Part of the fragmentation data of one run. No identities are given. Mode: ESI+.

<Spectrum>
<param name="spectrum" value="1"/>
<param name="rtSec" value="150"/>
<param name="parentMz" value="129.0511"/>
<Mz>129.055 113.965 111.964 110.022 109.019 106.031 98.011 97.027</Mz>
<i>51.5 33.3 28.3 100.0 41.3 46.4 37.0 91.3</i>
</Spectrum>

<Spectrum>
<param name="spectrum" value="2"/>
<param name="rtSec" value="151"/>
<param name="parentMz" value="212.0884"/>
<Mz>212.087 207.141 205.018 195.944 195.124 195.102 194.943 193.945 188.948 182.060 176.209 176.038 169.948 167.946 162.993 160.042 156.946 154.965 153.930 147.038 138.032 131.924 131.092 130.085 125.985 120.030 119.058 110.064 94.063 83.021</Mz>
<i>100.0 43.3 29.1 23.9 53.7 38.0 31.3 32.8 4.5 56.7 38.0 45.5 64.2 13.4 63.4 47.0 44.8 46.2 26.9 33.6 51.5 35.8 41.8 94.0 39.5 15.7 47.0 23.9 42.5 52.2</i>
</Spectrum>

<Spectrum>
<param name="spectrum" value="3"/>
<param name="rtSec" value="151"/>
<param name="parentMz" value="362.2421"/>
<Mz>362.240 360.324 341.126 326.954 318.066 297.974 297.151 295.058 284.168 276.863 261.149 254.148 243.971 242.941 240.062 219.112 211.068 198.120 184.115 181.045 177.121 169.089 139.034 121.100</Mz>
<i>100.0 18.6 24.4 10.9 41.0 37.8 19.2 19.2 30.8 36.5 31.4 25.6 38.5 16.0 19.2 26.9 28.9 30.1 28.2 35.3 27.6 25.0 34.0 41.0</i>
</Spectrum>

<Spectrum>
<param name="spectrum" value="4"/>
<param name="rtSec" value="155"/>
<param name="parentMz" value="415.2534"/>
<Mz>415.249 413.298 413.262 409.818 406.857 397.251 395.162 377.100 376.969 372.225 371.236 370.876 356.144 344.911 329.042 323.887 311.101 309.161 265.170 260.099 255.103 254.097 247.024 239.142 233.200 221.141 216.150 216.129 177.114 172.096 159.065 140.065 134.086 133.086 89.058 87.104</Mz>
<i>81.3 32.1 35.8 14.9 31.3 25.4 35.8 38.8 23.1 31.3 34.3 35.1 27.6 47.0 30.6 33.6 26.1 31.3 26.9 23.1 50.0 41.8 53.0 32.8 50.0 49.2 23.9 35.1 56.7 31.3 43.3 35.1 47.0 100.0 50.7 39.6</i>
</Spectrum>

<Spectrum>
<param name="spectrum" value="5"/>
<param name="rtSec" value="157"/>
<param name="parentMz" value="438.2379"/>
<Mz>438.237 435.825 435.294 403.288 394.443 388.652 380.900 380.194 379.911 370.210 361.911 361.211 360.962 357.112 354.136 341.196 339.223 331.191 330.175 315.881 307.130 294.907 218.950 213.106 211.100 210.918 202.102 194.084 185.160 168.113 127.166 125.103 115.109 110.070 110.014 107.050</Mz>
<i>100.0 10.1 6.9 7.5 8.1 9.0 9.9 9.8 7.7 9.6 7.1 9.8 7.3 8.1 8.3 8.3 14.4 7.1 8.4 8.8 9.0 8.8 8.8 6.9 12.9 8.8 10.3 11.1 7.7 11.4 8.8 10.5 8.4 10.7 8.6 10.1</i>
</Spectrum>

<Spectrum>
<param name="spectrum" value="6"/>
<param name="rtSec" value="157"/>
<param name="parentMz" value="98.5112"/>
<Mz>96.009 88.023 77.995</Mz>
<i>87.8 100.0 23.0</i>
</Spectrum>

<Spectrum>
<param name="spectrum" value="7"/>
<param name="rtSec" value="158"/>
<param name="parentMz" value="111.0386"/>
<Mz>109.022 108.015 106.028 102.034 99.014 97.030 96.005 88.023 87.004 79.018</Mz>
<i>4.3 31.3 37.3 30.3 61.6 39.5 36.2 71.9 100.0 28.1</i>
</Spectrum>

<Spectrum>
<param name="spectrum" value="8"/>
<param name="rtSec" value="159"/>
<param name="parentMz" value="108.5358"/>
<Mz>106.016 100.034 98.132 98.013 97.029 96.007 90.947 89.010 88.022 87.005</Mz>
<i>56.7 44.2 14.2 63.3 44.2 100.0 64.2 59.2 58.3 77.5</i>
</Spectrum>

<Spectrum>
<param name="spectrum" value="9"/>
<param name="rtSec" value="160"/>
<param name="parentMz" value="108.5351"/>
<Mz>105.014 100.975 98.914 98.079 98.015 95.009 90.947 90.926 87.004 85.009</Mz>
<i>61.1 37.2 8.3 11.6 36.4 61.1 43.8 66.1 100.0 60.4</i>
</Spectrum>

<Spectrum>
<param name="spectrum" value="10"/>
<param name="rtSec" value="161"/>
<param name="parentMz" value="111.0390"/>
<Mz>100.903 99.857 99.028 99.012 96.011 88.023 87.003 83.007</Mz>
<i>8.6 11.7 51.6 100.0 51.6 41.4 96.1 11.7</i>
</Spectrum>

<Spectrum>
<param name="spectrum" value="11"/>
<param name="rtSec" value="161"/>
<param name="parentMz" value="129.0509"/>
<Mz>129.050 111.970 110.062 101.896</Mz>
<i>100.0 33.3 47.0 42.7</i>
</Spectrum>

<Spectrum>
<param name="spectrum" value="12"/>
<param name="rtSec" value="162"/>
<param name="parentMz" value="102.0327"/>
<Mz>99.530 97.531 97.027 90.527 88.159 88.021 84.960</Mz>
<i>47.7 41.5 100.0 68.5 25.4 87.7 39.2</i>
</Spectrum>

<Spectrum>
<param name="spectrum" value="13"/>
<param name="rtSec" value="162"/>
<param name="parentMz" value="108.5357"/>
<Mz>99.090 98.015 87.004 77.997</Mz>
<i>14.1 44.4 100.0 48.1</i>
</Spectrum>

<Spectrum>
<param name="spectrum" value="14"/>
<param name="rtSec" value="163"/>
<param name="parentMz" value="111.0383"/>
<Mz>99.015 98.932 97.025 88.021 87.000</Mz>
<i>100.0 7.8 32.8 42.8 27.2</i>
</Spectrum>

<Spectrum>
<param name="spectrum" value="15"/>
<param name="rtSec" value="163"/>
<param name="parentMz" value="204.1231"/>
<Mz>186.117 162.003 158.116 152.061 144.062 106.084 86.092</Mz>
<i>60.3 77.8 82.5 69.8 100.0 50.8 71.4</i>
</Spectrum>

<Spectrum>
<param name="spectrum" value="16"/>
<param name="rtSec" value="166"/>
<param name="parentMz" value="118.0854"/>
<Mz>118.088 112.967 81.941</Mz>
<i>100.0 72.9 51.4</i>
</Spectrum>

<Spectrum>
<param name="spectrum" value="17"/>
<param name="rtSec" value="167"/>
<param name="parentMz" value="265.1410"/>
<Mz>265.140 249.750 249.250 249.188 249.111 241.046 229.165 223.091 213.104 207.099 207.030 203.107 195.964 187.072 187.021 182.135 181.026 173.112 170.070 159.083 133.022</Mz>
<i>65.7 25.7 54.3 30.7 100.0 34.3 9.3 36.4 35.7 30.7 23.6 37.1 30.7 25.7 50.0 28.6 25.7 40.0 40.0 45.0 44.3</i>
</Spectrum>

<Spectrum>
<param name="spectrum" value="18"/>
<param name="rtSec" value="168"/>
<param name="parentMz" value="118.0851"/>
<Mz>118.084 113.963 113.039 83.010</Mz>
<i>100.0 37.4 17.7 35.4</i>
</Spectrum>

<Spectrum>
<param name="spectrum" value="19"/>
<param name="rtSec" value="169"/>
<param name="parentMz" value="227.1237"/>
<Mz>227.125 209.187 209.152 209.121 186.958 182.055 181.053 170.787 164.015 153.087 138.961 117.964 114.099</Mz>
<i>100.0 3.3 19.6 16.8 12.0 19.4 10.2 18.1 11.0 13.0 17.3 10.5 13.0</i>
</Spectrum>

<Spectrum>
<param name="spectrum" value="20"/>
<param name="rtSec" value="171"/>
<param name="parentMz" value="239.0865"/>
<Mz>239.084 221.147 218.838 177.089 141.093 137.053 97.099 95.084</Mz>
<i>100.0 29.2 20.4 40.1 38.8 40.1 32.7 44.9</i>
</Spectrum>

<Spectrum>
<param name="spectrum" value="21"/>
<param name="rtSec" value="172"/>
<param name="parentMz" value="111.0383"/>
<Mz>111.036 109.044 99.011 97.029 96.007 88.019 87.004 79.026</Mz>
<i>66.7 100.0 99.1 74.1 56.5 66.7 60.2 8.3</i>
</Spectrum>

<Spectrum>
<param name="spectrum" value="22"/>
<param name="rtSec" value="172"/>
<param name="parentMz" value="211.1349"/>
<Mz>205.050 195.131 192.128 175.110 169.027 151.980 130.084 123.114 95.084</Mz>
<i>31.8 48.6 50.5 34.6 48.6 38.3 100.0 43.0 16.8</i>
</Spectrum>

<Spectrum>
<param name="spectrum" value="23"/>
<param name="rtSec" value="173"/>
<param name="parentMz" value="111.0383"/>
<Mz>109.038 102.034 100.921 99.010 97.025 92.945 88.021 87.001</Mz>
<i>50.4 54.8 10.4 100.0 46.9 31.3 49.6 54.8</i>
</Spectrum>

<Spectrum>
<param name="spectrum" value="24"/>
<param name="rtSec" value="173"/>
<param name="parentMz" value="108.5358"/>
<Mz>99.013 98.011 97.967 97.881 96.007 92.119</Mz>
<i>83.9 100.0 19.5 29.9 74.7 14.9</i>
</Spectrum>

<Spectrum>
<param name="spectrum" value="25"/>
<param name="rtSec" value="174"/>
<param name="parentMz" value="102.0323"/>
<Mz>100.106 97.029 96.945 88.024 84.960 79.018</Mz>
<i>10.1 28.6 30.7 100.0 20.6 30.2</i>
</Spectrum>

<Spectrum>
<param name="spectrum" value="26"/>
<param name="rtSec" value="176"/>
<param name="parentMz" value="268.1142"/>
<Mz>268.114 263.964 258.048 251.884 251.182 251.001 250.111 249.111 246.933 233.158 232.145 231.128 225.087 213.118 209.080 203.071 190.141 189.084 186.110 173.059 172.096 168.046 159.075 157.088 155.098 147.046 137.139 129.065 122.055 117.086 114.075 112.061 111.078 101.057 96.894</Mz>
<i>71.3 27.1 37.2 34.1 33.3 42.6 58.2 34.9 45.0 36.4 33.3 42.6 40.3 31.8 39.5 46.5 40.3 47.3 100.0 53.5 34.1 20.9 47.3 50.4 29.5 35.7 52.0 34.1 41.9 36.4 13.2 52.7 34.1 31.8 17.8</i>
</Spectrum>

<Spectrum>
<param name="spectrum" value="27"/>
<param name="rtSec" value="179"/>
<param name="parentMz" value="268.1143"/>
<Mz>268.116 253.113 249.138 249.104 249.034 244.880 236.824 233.149 231.207 226.031 225.037 224.128 217.086 187.113 186.113 180.965 175.134 173.065 172.096 171.041 154.122 148.164 142.115 101.055 87.046 85.075</Mz>
<i>100.0 11.1 21.7 21.7 17.5 24.0 6.9 26.3 15.2 9.2 12.4 23.0 24.4 24.0 77.5 26.3 8.3 6.5 24.0 20.7 9.2 15.7 17.5 24.9 38.7 35.0</i>
</Spectrum>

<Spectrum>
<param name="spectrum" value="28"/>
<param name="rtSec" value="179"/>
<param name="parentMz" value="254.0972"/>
<Mz>254.101 237.108 237.038 235.165 235.143 234.949 232.230 232.112 212.104 194.076 184.129 175.095 172.126 172.100 171.994 163.989 161.075 125.170 85.099</Mz>
<i>59.3 34.0 26.0 27.3 79.3 38.7 23.3 33.3 28.7 32.7 23.3 32.0 30.0 100.0 20.0 10.7 34.7 4.0 30.0</i>
</Spectrum>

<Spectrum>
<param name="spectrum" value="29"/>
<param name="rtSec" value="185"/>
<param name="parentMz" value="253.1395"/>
<Mz>253.141 250.020 243.078 236.145 211.039 210.964 209.115 208.147 191.017 176.030 174.107 172.099 171.939 163.145 125.098 109.103 104.934 86.055</Mz>
<i>100.0 9.3 7.2 10.5 15.3 7.8 12.6 29.1 15.3 17.1 10.5 27.9 6.6 1.8 13.8 15.6 13.5 15.0</i>
</Spectrum>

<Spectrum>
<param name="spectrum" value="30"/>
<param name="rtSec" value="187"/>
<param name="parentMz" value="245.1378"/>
<Mz>243.230 229.147 227.123 221.040 211.060 203.989 203.027 198.182 195.977 192.040 186.114 183.102 181.128 177.052 172.089 167.102 154.982 152.112 134.102 134.072 101.063 83.017</Mz>
<i>50.6 100.0 53.2 53.2 53.2 67.5 90.9 55.8 62.3 70.1 32.5 81.8 80.5 51.9 80.5 59.7 74.0 66.2 67.5 70.1 62.3 51.9</i>
</Spectrum>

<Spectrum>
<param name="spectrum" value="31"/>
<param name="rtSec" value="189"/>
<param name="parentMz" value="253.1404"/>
<Mz>253.141 238.841 235.177 235.077 229.987 219.150 216.943 214.083 211.019 209.112 207.104 195.099 195.080 193.929 186.092 177.034 173.097 172.096 156.899 101.057 82.024</Mz>
<i>100.0 11.1 16.5 16.5 13.1 10.5 14.6 14.1 5.9 11.6 14.9 11.6 13.1 17.2 18.0 15.7 11.6 23.6 4.1 10.0 13.6</i>
</Spectrum>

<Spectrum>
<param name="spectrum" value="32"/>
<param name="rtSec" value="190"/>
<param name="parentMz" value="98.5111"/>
<Mz>96.011 88.021 80.992</Mz>
<i>82.5 100.0 92.9</i>
</Spectrum>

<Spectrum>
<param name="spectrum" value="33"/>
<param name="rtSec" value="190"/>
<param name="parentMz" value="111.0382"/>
<Mz>111.040 99.011 98.036 97.029 87.046 87.006 79.017</Mz>
<i>90.0 90.0 56.7 90.0 18.3 78.3 100.0</i>
</Spectrum>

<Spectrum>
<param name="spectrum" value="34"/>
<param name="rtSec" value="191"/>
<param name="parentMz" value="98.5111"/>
<Mz>88.021 87.005 80.989</Mz>
<i>67.5 100.0 60.0</i>
</Spectrum>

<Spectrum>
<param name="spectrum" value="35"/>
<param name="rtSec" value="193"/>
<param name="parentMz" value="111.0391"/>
<Mz>100.919 99.998 99.010 97.027 96.009 88.021 87.003</Mz>
<i>26.3 16.6 38.9 21.7 63.4 41.7 100.0</i>
</Spectrum>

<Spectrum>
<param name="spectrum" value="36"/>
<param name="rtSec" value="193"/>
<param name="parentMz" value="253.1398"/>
<Mz>253.139 251.121 209.126 197.084 172.097 170.986 151.975 147.009 136.122 132.104 115.998 88.049</Mz>
<i>100.0 20.3 48.2 37.8 33.6 18.2 41.3 36.4 37.8 24.5 48.2 46.1</i>
</Spectrum>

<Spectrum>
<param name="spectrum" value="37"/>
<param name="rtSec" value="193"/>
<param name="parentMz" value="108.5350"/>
<Mz>107.028 106.033 89.981 88.019 87.002 81.067</Mz>
<i>31.5 53.9 26.6 100.0 40.6 40.6</i>
</Spectrum>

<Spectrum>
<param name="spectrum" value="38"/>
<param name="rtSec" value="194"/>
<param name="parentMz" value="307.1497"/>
<Mz>307.148 305.189 305.148 291.110 289.142 287.104 278.088 276.086 271.095 268.089 262.909 262.033 251.074 239.114 238.080 233.981 230.893 213.167 171.067 148.065 119.085 113.058 97.105</Mz>
<i>100.0 20.2 18.5 25.5 23.9 25.1 20.2 20.2 15.2 22.6 5.8 16.1 15.6 4.9 24.3 7.8 18.5 10.7 19.3 24.3 29.2 27.6 18.1</i>
</Spectrum>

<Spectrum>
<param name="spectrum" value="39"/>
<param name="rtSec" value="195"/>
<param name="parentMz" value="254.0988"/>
<Mz>239.148 234.054 227.126 222.100 201.888 195.093 191.099 176.928 173.133 172.097 134.962 120.048 101.021 87.039</Mz>
<i>37.2 26.5 42.5 17.7 42.5 31.9 15.9 56.6 45.1 100.0 50.4 47.8 65.5 42.5</i>
</Spectrum>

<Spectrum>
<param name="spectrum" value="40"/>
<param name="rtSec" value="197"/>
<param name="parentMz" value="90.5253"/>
<Mz>88.021 84.212 79.020</Mz>
<i>100.0 45.2 31.1</i>
</Spectrum>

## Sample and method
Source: Homo sapiens
Mass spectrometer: maXis
Study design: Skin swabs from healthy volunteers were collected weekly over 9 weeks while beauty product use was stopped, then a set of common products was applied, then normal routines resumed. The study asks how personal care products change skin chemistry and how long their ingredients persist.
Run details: material: skin swab, Foot; method: C18 positive ESI, maXis Q-TOF; time: week 0; clinical group: healthy; treatment: personal products before study
Data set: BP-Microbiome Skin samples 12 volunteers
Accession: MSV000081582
